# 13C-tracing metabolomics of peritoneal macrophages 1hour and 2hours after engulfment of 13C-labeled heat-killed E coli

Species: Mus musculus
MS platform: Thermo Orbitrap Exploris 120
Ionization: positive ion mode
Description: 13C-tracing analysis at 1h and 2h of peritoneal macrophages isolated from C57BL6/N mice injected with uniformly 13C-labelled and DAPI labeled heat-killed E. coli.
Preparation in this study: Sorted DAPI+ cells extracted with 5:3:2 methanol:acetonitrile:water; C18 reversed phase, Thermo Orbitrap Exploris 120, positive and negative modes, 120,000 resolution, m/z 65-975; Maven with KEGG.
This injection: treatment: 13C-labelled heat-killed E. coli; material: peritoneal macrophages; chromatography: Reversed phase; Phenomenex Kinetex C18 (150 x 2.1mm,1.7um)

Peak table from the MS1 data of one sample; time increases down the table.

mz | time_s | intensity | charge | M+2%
70.013 | 269 | 2.1e5 | - | -
115.964 | 269 | 2.0e5 | - | -
112.520 | 269 | 7.8e4 | - | -
186.956 | 270 | 8.7e5 | - | -
81.521 | 270 | 9.6e5 | - | -
82.537 | 270 | 6.8e5 | - | -
81.521 | 271 | 1.0e6 | - | -
97.515 | 271 | 7.2e5 | - | -
101.011 | 271 | 5.4e4 | - | -
186.956 | 271 | 8.5e5 | - | -
156.991 | 271 | 1.2e5 | - | -
154.990 | 272 | 1.2e6 | - | -
181.996 | 272 | 7.1e4 | 2 | -
97.515 | 272 | 7.1e5 | - | -
176.972 | 272 | 6.0e5 | - | -
131.974 | 272 | 4.6e5 | - | -
159.969 | 272 | 7.0e5 | - | -
90.507 | 272 | 4.6e5 | - | -
70.013 | 272 | 2.4e5 | - | -
128.951 | 272 | 2.1e5 | - | -
68.993 | 273 | 2.4e5 | - | -
128.951 | 274 | 2.1e5 | - | -
68.993 | 274 | 2.3e5 | - | -
176.972 | 276 | 5.8e5 | - | -
184.986 | 276 | 3.1e5 | - | -
181.996 | 276 | 6.9e4 | - | -
99.531 | 277 | 3.1e5 | - | -
186.956 | 278 | 8.1e5 | - | -
70.013 | 278 | 2.9e5 | - | -
81.521 | 279 | 9.7e5 | - | -
159.969 | 279 | 6.9e5 | - | -
70.013 | 279 | 2.8e5 | - | -
68.993 | 279 | 2.1e5 | - | -
84.081 | 280 | 1.1e6 | - | -
87.004 | 280 | 5.1e5 | - | -
131.974 | 280 | 3.7e5 | - | -
186.956 | 281 | 9.6e5 | - | -
181.996 | 281 | 8.0e4 | - | -
100.510 | 281 | 9.2e5 | - | -
176.972 | 281 | 7.2e5 | - | -
